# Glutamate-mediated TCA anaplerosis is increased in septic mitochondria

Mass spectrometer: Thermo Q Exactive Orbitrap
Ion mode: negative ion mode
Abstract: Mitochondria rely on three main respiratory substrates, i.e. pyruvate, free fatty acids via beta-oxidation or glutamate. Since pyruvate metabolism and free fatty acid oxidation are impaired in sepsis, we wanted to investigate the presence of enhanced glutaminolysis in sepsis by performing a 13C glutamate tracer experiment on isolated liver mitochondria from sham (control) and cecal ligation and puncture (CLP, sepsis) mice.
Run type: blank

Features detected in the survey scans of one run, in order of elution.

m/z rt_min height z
375.279 23.56 2.7e6 1
402.299 23.56 2.8e5 -
343.261 23.56 2.3e5 1
435.286 23.56 1.4e5 -
693.590 23.56 1.4e5 1
119.035 23.58 1.9e5 -
187.134 23.58 1.5e5 -
156.140 23.58 1.4e5 -
224.130 23.59 3.8e5 1
184.135 23.60 1.1e5 -
169.087 23.61 2.7e5 -
212.166 23.61 2.0e5 -
272.188 23.61 1.5e5 -
125.061 23.61 1.5e5 -
228.125 23.62 1.1e6 1
159.106 23.62 1.4e5 -
73.030 23.63 7.9e5 -
252.161 23.63 1.6e5 -
282.172 23.63 1.5e5 -
552.440 23.66 5.7e5 1
141.014 23.67 1.7e5 -
270.135 23.67 1.4e5 -
294.133 23.68 1.9e6 1
73.030 23.68 1.4e6 1
376.136 23.68 4.6e5 1
458.140 23.68 1.2e5 -
394.222 23.69 2.0e5 -
168.140 23.69 1.2e5 -
200.130 23.70 4.5e5 -
281.224 23.70 1.3e5 -
173.119 23.72 4.2e5 1
159.106 23.72 1.5e5 -
390.287 23.72 1.2e5 -
337.250 23.74 1.8e5 -
127.077 23.75 3.0e5 -
290.198 23.75 1.7e5 -
353.282 23.76 2.2e6 1
245.140 23.79 5.8e5 1
270.172 23.79 2.9e5 -
180.990 23.79 1.7e5 -
